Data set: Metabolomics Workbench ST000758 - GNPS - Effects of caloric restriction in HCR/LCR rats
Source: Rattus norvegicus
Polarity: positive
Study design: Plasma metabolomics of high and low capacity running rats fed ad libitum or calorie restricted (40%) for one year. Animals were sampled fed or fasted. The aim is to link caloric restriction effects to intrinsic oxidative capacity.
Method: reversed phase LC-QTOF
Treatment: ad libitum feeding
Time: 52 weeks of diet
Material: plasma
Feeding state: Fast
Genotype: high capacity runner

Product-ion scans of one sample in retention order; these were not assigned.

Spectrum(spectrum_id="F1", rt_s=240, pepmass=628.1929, peaks=[(207.0317, 61), (223.0624, 218), (223.0783, 37), (267.0000, 199), (268.9785, 33), (281.0511, 161), (297.0842, 65), (299.0581, 46), (341.0197, 147), (355.0709, 925), (359.0242, 25), (367.3350, 32), (369.3499, 154), (369.9282, 26), (371.1014, 999), (383.3297, 75), (429.0875, 223), (439.3428, 28), (445.1205, 379), (593.1500, 49), (611.3907, 66), (628.1916, 665)])

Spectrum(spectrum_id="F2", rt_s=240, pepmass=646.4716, peaks=[(184.0713, 21), (215.1782, 29), (233.2227, 21), (239.1284, 23), (243.2082, 22), (261.1025, 32), (273.2622, 22), (287.2733, 20), (367.3305, 29), (369.3524, 999), (370.3590, 75), (383.3286, 37), (391.2802, 24), (453.3607, 38), (467.3619, 30), (593.3958, 27), (611.4410, 51), (629.3731, 25), (629.4368, 95), (646.4636, 495)])

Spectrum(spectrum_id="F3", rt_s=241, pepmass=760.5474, peaks=[(184.0728, 236), (742.5364, 999), (760.5480, 670)])

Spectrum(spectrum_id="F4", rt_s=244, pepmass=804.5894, peaks=[(184.0729, 323), (301.1404, 29), (367.3346, 38), (369.3481, 21), (391.2892, 25), (413.2663, 993), (414.2697, 999), (414.3334, 49), (414.3713, 93), (621.5003, 54), (664.4493, 35), (674.4395, 29), (704.4823, 48), (744.3817, 27), (745.4613, 26), (745.5012, 23), (754.5327, 28), (772.5208, 37), (772.5483, 84), (786.5626, 271), (787.5374, 22)])

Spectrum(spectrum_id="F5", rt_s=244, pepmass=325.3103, peaks=[(57.0738, 185), (71.0913, 69), (81.0686, 183), (83.0898, 223), (100.1107, 163), (180.1729, 765), (181.1536, 110), (208.1744, 999), (226.1781, 674), (307.1880, 285), (308.2501, 715)])

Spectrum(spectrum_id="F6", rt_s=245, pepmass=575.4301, peaks=[(135.1187, 41), (147.1186, 29), (215.1810, 31), (233.2292, 22), (243.2130, 55), (368.3465, 122), (369.3544, 999), (370.3658, 73), (371.3654, 36), (383.3404, 46), (480.3731, 47), (575.4387, 274)])

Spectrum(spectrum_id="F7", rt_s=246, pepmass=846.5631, peaks=[(184.0728, 170), (663.4965, 17), (787.5095, 15), (810.5786, 24), (828.5535, 705), (846.5627, 999)])

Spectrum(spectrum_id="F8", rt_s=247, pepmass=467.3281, peaks=[(59.0637, 75), (88.1094, 37), (149.0249, 48), (155.1087, 146), (175.0223, 78), (231.0808, 298), (355.2048, 443), (411.2666, 999), (425.3527, 162), (426.3569, 283)])

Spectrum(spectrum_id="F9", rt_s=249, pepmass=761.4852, peaks=[(179.1063, 46), (203.1434, 20), (219.1741, 928), (688.3955, 38), (743.5400, 65), (744.4554, 114), (761.4839, 999)])

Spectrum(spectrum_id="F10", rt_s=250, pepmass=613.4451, peaks=[(59.0639, 47), (161.1335, 37), (184.0762, 31), (199.1558, 54), (247.2444, 29), (287.2763, 23), (298.0893, 32), (367.3346, 53), (368.3351, 70), (369.3510, 696), (370.3517, 35), (383.3291, 132), (425.3743, 102), (458.0030, 111), (478.3210, 30), (491.6570, 41), (494.3879, 68), (553.2720, 36), (572.4000, 66), (572.4290, 55), (596.4285, 145), (613.4387, 999)])

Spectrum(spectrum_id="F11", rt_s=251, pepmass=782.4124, peaks=[(173.1371, 7), (184.0729, 182), (367.3354, 27), (369.3510, 22), (383.3281, 76), (391.2735, 10), (491.2878, 9), (573.4921, 15), (577.4846, 8), (599.4483, 8), (599.4725, 13), (722.1788, 9), (723.4486, 20), (729.4907, 14), (747.5236, 21), (764.5150, 46), (764.5543, 48), (765.5152, 37), (765.5533, 17), (779.8771, 8), (779.9106, 10), (782.4116, 999)])

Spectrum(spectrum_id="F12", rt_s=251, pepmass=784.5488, peaks=[(184.0726, 210), (367.3332, 39), (383.3303, 38), (393.2968, 50), (394.3012, 61), (413.2658, 31), (414.2701, 33), (749.5331, 22), (766.5350, 924), (784.5501, 999)])

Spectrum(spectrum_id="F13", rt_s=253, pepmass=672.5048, peaks=[(133.0658, 21), (177.0902, 127), (184.0711, 29), (243.2113, 10), (269.1029, 10), (280.0949, 12), (287.1113, 10), (313.1693, 24), (369.3524, 243), (370.3495, 10), (383.3264, 12), (383.3494, 10), (459.2688, 21), (479.3703, 16), (547.0219, 14), (637.4670, 25), (654.4682, 16), (655.3356, 22), (655.3909, 11), (655.4555, 35), (655.4965, 25), (672.4984, 999)])

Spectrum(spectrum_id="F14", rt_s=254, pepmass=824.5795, peaks=[(184.0726, 165), (674.4392, 17), (806.5636, 676), (824.5762, 999)])

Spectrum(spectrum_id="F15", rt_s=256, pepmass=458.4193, peaks=[(88.1129, 999), (165.0918, 61), (173.0429, 84), (174.0455, 70), (184.0695, 99), (217.0491, 152), (221.1538, 50), (273.1137, 132), (285.1712, 71), (315.1729, 120), (329.1732, 460), (351.1848, 112), (375.1867, 63), (385.2400, 346), (398.2953, 499), (416.3081, 166), (423.3561, 201), (441.1975, 68), (441.2953, 311), (441.3576, 68), (441.3844, 108), (458.4152, 596)])

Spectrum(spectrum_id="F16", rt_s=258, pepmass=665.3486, peaks=[(119.0840, 197), (133.0656, 149), (184.0720, 134), (235.1452, 57), (237.1652, 374), (259.2461, 79), (307.1104, 22), (337.2727, 91), (338.2817, 45), (349.2363, 69), (370.3534, 71), (411.1739, 100), (441.1969, 52), (447.2816, 78), (489.3616, 27), (605.4021, 182), (607.4379, 289), (607.4611, 122), (612.4715, 183), (647.4597, 188), (647.5081, 235), (665.3448, 999)])

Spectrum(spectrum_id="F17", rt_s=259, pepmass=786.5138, peaks=[(59.0622, 64), (184.0738, 351), (367.3333, 80), (369.3518, 48), (379.2076, 26), (379.2291, 26), (383.3304, 125), (396.2498, 55), (611.4366, 22), (633.4391, 22), (726.3939, 30), (726.4109, 30), (733.5480, 27), (751.5494, 91), (757.5547, 37), (768.5476, 999)])

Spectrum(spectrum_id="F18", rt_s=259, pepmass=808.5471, peaks=[(149.0190, 40), (184.0735, 482), (186.0772, 22), (210.9963, 24), (365.3181, 90), (369.3559, 31), (378.2123, 24), (383.3381, 132), (391.2922, 145), (401.3556, 24), (517.3068, 37), (625.4888, 41), (749.4539, 22), (773.5395, 102), (773.5552, 57), (790.5258, 511), (790.5680, 999), (790.6127, 45), (791.5405, 34)])

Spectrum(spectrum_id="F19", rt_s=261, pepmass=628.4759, peaks=[(133.0639, 15), (161.1341, 8), (177.0912, 160), (223.0635, 15), (281.0520, 8), (341.0244, 10), (355.0695, 45), (355.2111, 32), (367.3308, 20), (369.3522, 140), (371.0993, 44), (383.3334, 36), (383.3610, 9), (415.2295, 22), (415.2455, 15), (439.3445, 22), (445.1254, 9), (467.3737, 18), (569.3582, 115), (593.4290, 7), (611.4322, 97), (628.4688, 999)])

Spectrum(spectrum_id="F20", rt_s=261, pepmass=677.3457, peaks=[(59.0652, 157), (287.2463, 35), (367.3335, 29), (369.3609, 20), (370.3503, 33), (383.3481, 30), (557.1628, 60), (617.1481, 51), (617.1831, 25), (617.2164, 13), (617.2532, 51), (617.4067, 38), (660.4789, 52), (666.7487, 13), (677.3487, 999)])

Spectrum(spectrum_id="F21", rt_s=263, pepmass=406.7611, peaks=[(86.0970, 61), (110.9790, 36), (125.0003, 29), (163.0158, 33), (181.0292, 22), (283.2607, 22), (295.2013, 45), (313.2057, 43), (317.1776, 999), (333.1772, 24), (335.1868, 426), (353.1966, 49), (397.7549, 93), (398.2579, 26), (406.7599, 306)])

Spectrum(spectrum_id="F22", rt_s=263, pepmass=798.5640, peaks=[(149.0235, 37), (184.0729, 196), (391.2834, 218), (615.4863, 30), (739.4761, 50), (780.5520, 999), (798.5570, 639)])

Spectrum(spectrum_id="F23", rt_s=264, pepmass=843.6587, peaks=[(184.0730, 372), (185.0751, 30), (674.4399, 46), (675.4414, 144), (807.5715, 263), (825.5782, 999)])

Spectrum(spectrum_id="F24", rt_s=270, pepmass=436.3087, peaks=[(86.0995, 18), (98.9772, 44), (149.0156, 15), (149.0257, 39), (167.0329, 18), (275.1593, 14), (317.1743, 15), (333.1626, 31), (335.1763, 26), (351.1807, 16), (374.2755, 106), (376.2910, 571), (391.2820, 39), (392.2801, 17), (394.3018, 219), (401.3008, 70), (419.2360, 17), (419.3156, 43), (436.3087, 999)])

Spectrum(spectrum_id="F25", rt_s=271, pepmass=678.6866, peaks=[(303.3033, 21), (304.3081, 44), (305.3108, 43), (321.3166, 59), (322.3191, 124), (323.3218, 98), (324.3238, 29), (338.3428, 397), (339.3448, 999), (340.3486, 936), (341.0950, 105), (341.3524, 348), (369.3510, 33), (661.4634, 35), (678.6878, 902)])

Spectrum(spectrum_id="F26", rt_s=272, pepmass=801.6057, peaks=[(184.0737, 176), (185.0766, 32), (783.5706, 999)])

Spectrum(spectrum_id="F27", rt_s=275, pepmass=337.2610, peaks=[(98.9745, 53), (157.0160, 33), (214.9558, 39), (216.9571, 236), (217.0415, 79), (256.1364, 43), (279.0901, 290), (301.2310, 417), (320.2460, 96), (320.2978, 48), (337.2644, 999)])

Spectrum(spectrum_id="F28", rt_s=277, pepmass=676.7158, peaks=[(303.3048, 50), (304.3082, 47), (321.3143, 110), (322.3182, 107), (338.3417, 960), (339.3453, 999)])

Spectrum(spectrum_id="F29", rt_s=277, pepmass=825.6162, peaks=[(184.0735, 193), (185.0758, 33), (807.5721, 999)])

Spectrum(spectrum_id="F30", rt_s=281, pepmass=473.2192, peaks=[(147.0207, 79), (147.1179, 33), (165.0306, 42), (210.9938, 20), (229.0043, 44), (305.0331, 50), (305.1301, 37), (335.1748, 24), (361.0962, 121), (361.1909, 93), (417.1598, 999), (417.2530, 53), (473.2220, 343)])

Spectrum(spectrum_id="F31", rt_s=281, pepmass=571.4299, peaks=[(175.1464, 100), (203.0899, 108), (234.2134, 116), (259.2473, 122), (369.3543, 999), (413.2590, 307), (536.4737, 233), (571.4265, 348)])

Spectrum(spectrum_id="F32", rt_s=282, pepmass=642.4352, peaks=[(119.0859, 135), (239.2384, 23), (257.1015, 23), (338.1913, 33), (369.2323, 24), (369.3513, 287), (385.2937, 77), (411.3489, 24), (456.1271, 40), (457.1324, 30), (487.3498, 44), (491.3392, 24), (505.3499, 111), (512.1932, 102), (513.1963, 123), (568.2501, 75), (569.2594, 77), (607.5050, 29), (624.3167, 31), (625.3224, 999), (625.4066, 608), (642.4397, 408)])

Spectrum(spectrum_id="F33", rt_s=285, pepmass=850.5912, peaks=[(184.0736, 215), (230.2468, 24), (832.5801, 999), (850.5892, 925)])

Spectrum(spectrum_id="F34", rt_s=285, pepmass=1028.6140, peaks=[(391.2847, 21), (509.1821, 46), (565.2455, 81), (621.3082, 999), (638.3337, 350), (1028.6099, 125)])

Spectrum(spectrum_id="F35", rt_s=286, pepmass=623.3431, peaks=[(223.0511, 142), (224.0542, 104), (225.0584, 45), (271.2041, 63), (272.2084, 81), (273.2111, 60), (279.1146, 99), (280.1171, 115), (281.1204, 70), (335.1771, 63), (336.1815, 117), (337.1838, 105), (434.1578, 50), (435.1594, 52), (453.1173, 51), (454.1248, 187), (455.1268, 224), (509.1837, 75), (510.1869, 505), (511.1911, 999), (566.2498, 192), (567.2529, 817)])

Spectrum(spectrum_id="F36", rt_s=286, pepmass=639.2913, peaks=[(223.0519, 64), (224.0551, 40), (271.2056, 57), (272.2093, 71), (279.1147, 79), (280.1180, 69), (335.1777, 96), (336.1812, 116), (453.1222, 93), (454.1260, 121), (509.1839, 214), (510.1870, 291), (565.2473, 126), (566.2497, 393), (620.3205, 38), (621.3096, 100), (622.3118, 999), (623.3614, 44), (623.7325, 38), (623.9463, 69), (624.1400, 56), (624.3271, 37)])

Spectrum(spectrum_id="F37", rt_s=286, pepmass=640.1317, peaks=[(223.0520, 38), (224.0553, 28), (271.2065, 24), (272.2095, 31), (279.1154, 35), (280.1181, 38), (281.1211, 23), (335.1773, 34), (336.1814, 52), (337.1845, 40), (453.1219, 22), (454.1266, 66), (455.1295, 71), (509.1852, 45), (510.1893, 209), (511.1916, 285), (566.2524, 114), (567.2546, 307), (621.3120, 21), (622.3131, 171), (623.3150, 999)])

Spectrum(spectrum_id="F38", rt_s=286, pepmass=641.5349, peaks=[(455.1271, 35), (456.1307, 33), (510.1892, 26), (511.1906, 105), (512.1931, 161), (567.2540, 54), (568.2557, 150), (623.3179, 37), (624.3184, 999)])

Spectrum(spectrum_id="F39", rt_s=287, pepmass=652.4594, peaks=[(271.2117, 36), (335.1723, 45), (335.1890, 71), (369.3472, 197), (369.3669, 53), (370.3519, 250), (383.3289, 43), (433.1518, 80), (453.1124, 105), (455.1215, 47), (459.4137, 35), (509.1878, 87), (511.1889, 56), (512.1876, 56), (512.2026, 125), (565.2450, 79), (605.2910, 54), (621.3083, 999), (624.3063, 28), (624.3363, 41), (634.4788, 55), (652.4690, 478)])

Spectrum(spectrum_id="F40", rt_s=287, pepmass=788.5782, peaks=[(184.0728, 247), (621.3132, 30), (770.5665, 999), (788.5769, 556)])

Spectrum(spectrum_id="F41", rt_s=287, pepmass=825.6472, peaks=[(184.0732, 242), (185.0764, 27), (807.5716, 999)])

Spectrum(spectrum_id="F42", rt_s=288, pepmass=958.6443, peaks=[(338.3412, 111), (509.1854, 68), (565.2455, 93), (621.3082, 999), (958.6412, 597)])

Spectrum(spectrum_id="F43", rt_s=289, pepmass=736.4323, peaks=[(116.1440, 999), (184.0707, 49), (215.1464, 58), (223.0518, 107), (241.0643, 63), (271.2065, 144), (279.1144, 105), (297.1226, 78), (335.1763, 132), (369.3493, 80), (383.3319, 129), (384.3361, 96), (397.0607, 121), (433.1558, 121), (453.1216, 284), (509.1841, 475), (565.2467, 235), (621.3098, 555), (622.3185, 72), (623.3157, 138), (683.5148, 75), (701.5468, 48)])

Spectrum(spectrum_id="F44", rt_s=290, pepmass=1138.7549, peaks=[(509.1828, 37), (565.2468, 64), (621.3082, 999), (638.3349, 557)])

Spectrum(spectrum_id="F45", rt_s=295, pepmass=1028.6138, peaks=[(391.2844, 138), (509.1857, 37), (565.2465, 75), (621.3096, 999), (638.3365, 364), (1028.6180, 201)])

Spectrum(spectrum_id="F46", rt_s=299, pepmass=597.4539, peaks=[(59.0626, 45), (161.1327, 54), (193.0870, 42), (211.1027, 55), (217.1921, 39), (219.1741, 39), (233.2292, 86), (341.2309, 35), (367.3374, 44), (368.3254, 29), (369.3513, 986), (383.3272, 123), (384.3355, 45), (419.2690, 56), (425.3944, 31), (478.3458, 100), (517.3733, 104), (537.3934, 79), (561.3569, 36), (562.4916, 45), (580.4352, 46), (597.4547, 999)])

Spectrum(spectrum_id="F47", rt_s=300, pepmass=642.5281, peaks=[(105.0706, 133), (227.1275, 61), (277.2145, 21), (313.2737, 72), (351.2519, 60), (385.2945, 57), (411.3463, 47), (467.3729, 71), (483.3687, 29), (491.4060, 25), (505.3518, 72), (507.4023, 72), (519.3295, 33), (589.4806, 223), (607.4924, 86), (625.3209, 28), (625.4086, 999), (642.5269, 187)])

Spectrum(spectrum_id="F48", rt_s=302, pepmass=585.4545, peaks=[(59.0649, 158), (161.1263, 38), (174.1439, 139), (195.0358, 382), (217.1068, 26), (232.1995, 61), (351.0229, 38), (367.3353, 173), (368.3341, 169), (369.3500, 999), (370.3509, 68), (370.3684, 39), (383.3302, 98), (384.3335, 74), (413.2657, 41), (414.2676, 41), (451.2452, 64), (479.3329, 132), (525.2010, 92), (525.3271, 46), (567.2576, 24), (568.4515, 72)])

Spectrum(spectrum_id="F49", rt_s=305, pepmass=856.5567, peaks=[(59.0629, 26), (184.0740, 342), (383.3373, 24), (641.5021, 91), (673.5380, 55), (780.5430, 24), (797.5043, 133), (798.5270, 24), (798.5532, 28), (798.5703, 34), (806.5623, 394), (806.6150, 32), (820.5360, 85), (821.5258, 43), (824.5768, 999), (824.6344, 32), (825.4979, 32), (826.4254, 28), (838.5735, 162), (838.6049, 70), (838.6285, 67), (853.8005, 51)])

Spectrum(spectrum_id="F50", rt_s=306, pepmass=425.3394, peaks=[(89.0587, 5), (149.0225, 7), (175.9151, 7), (239.1484, 50), (240.1577, 8), (247.1665, 17), (257.1133, 92), (313.1765, 202), (369.2336, 16), (369.2462, 83), (383.3303, 32), (408.3446, 44), (425.3344, 999)])

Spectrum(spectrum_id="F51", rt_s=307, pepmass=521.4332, peaks=[(59.0623, 358), (59.0695, 96), (102.1275, 42), (109.0965, 22), (115.0356, 45), (133.0499, 180), (184.0739, 113), (367.3344, 80), (368.3278, 200), (392.1971, 83), (504.3295, 234), (507.3561, 47), (521.4258, 999)])

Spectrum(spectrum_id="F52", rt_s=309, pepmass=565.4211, peaks=[(383.3315, 999), (509.2040, 28), (548.4192, 40), (565.4222, 263)])

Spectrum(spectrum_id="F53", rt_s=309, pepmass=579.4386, peaks=[(147.1132, 110), (159.1134, 76), (175.1491, 51), (211.1039, 29), (367.3391, 116), (369.3245, 116), (369.3584, 682), (383.3405, 354), (384.3332, 158), (499.3949, 90), (538.3935, 373), (544.4372, 94), (579.4346, 999)])

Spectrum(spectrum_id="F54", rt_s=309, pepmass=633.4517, peaks=[(367.3404, 25), (369.3483, 94), (383.3301, 999), (615.4348, 32), (615.4948, 69), (616.4844, 36), (633.4540, 375)])

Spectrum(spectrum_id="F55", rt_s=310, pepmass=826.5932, peaks=[(184.0734, 183), (767.5083, 22), (808.5842, 999), (826.5922, 567)])

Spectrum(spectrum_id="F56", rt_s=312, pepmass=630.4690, peaks=[(104.1059, 126), (146.9804, 119), (147.1162, 40), (161.1298, 62), (201.1584, 31), (353.9660, 41), (367.3453, 42), (369.3512, 680), (371.3616, 137), (372.1148, 63), (383.3215, 86), (383.3423, 161), (425.3956, 68), (571.3699, 999), (612.4545, 298), (612.4894, 244), (613.4276, 81), (613.4532, 244), (628.4637, 110)])

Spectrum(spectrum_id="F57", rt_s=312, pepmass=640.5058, peaks=[(147.1166, 40), (161.1321, 45), (237.1101, 25), (293.2098, 247), (313.2745, 221), (367.2471, 191), (369.3507, 992), (383.3661, 65), (511.1938, 56), (587.4442, 53), (603.5162, 23), (605.4731, 999), (623.3187, 245), (623.4739, 152)])

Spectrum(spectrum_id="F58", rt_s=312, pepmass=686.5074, peaks=[(147.1136, 21), (233.2212, 39), (279.1615, 71), (283.1181, 57), (300.1412, 118), (367.3318, 147), (369.3516, 999), (369.3816, 33), (383.3276, 83), (391.2834, 244), (397.3788, 102), (431.0799, 53), (596.3588, 156), (644.3983, 22), (645.4406, 32), (651.4485, 43), (651.4791, 65), (668.4452, 44), (668.4741, 99), (668.4981, 66), (668.5529, 66), (669.4907, 88)])

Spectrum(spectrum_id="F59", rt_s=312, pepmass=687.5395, peaks=[(86.0978, 26), (175.1465, 73), (184.0715, 999), (223.1014, 28), (301.1389, 96), (319.1432, 66), (368.3387, 71), (369.3446, 356), (370.3542, 524), (627.3138, 301), (627.3586, 46), (646.4492, 282), (652.4557, 47), (670.4795, 431)])

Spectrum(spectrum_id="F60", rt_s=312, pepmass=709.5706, peaks=[(59.0632, 72), (88.1126, 69), (261.2197, 12), (339.3029, 30), (365.3113, 28), (367.2088, 7), (369.3492, 63), (369.3661, 14), (370.3481, 28), (370.3690, 7), (383.3249, 7), (384.3244, 14), (608.4678, 22), (623.3228, 36), (647.3897, 28), (649.4364, 37), (650.4493, 9), (674.5088, 47), (692.3290, 38), (692.5109, 19), (709.5729, 999)])

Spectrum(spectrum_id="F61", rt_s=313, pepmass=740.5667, peaks=[(184.0748, 901), (277.2140, 257), (350.3376, 515), (350.3572, 133), (367.2682, 218), (369.3572, 137), (383.3312, 288), (411.3134, 511), (427.2942, 118), (449.2799, 424), (449.2931, 256), (466.2873, 123), (467.3747, 154), (491.3950, 216), (507.3950, 176), (581.4042, 595), (589.4824, 999), (607.4783, 140), (687.5326, 336), (705.5054, 472), (705.5439, 416), (722.5045, 287)])

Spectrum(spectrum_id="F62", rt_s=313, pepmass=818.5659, peaks=[(184.0726, 191), (219.1752, 640), (220.1790, 302), (369.3507, 368), (433.2019, 111), (564.3375, 103), (565.3451, 200), (576.2697, 113), (577.2725, 166), (632.3331, 205), (633.3333, 432), (635.4583, 133), (688.3907, 158), (689.3973, 999), (745.4584, 579), (759.4299, 124), (759.4529, 123), (783.5114, 244), (783.5868, 162), (800.5677, 95), (801.5647, 146), (809.5554, 90)])

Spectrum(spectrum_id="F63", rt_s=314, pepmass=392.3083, peaks=[(57.0723, 28), (71.0869, 35), (113.1323, 28), (149.0232, 999), (150.0267, 499), (167.0343, 144), (168.0374, 58), (279.1588, 41), (280.1650, 76)])
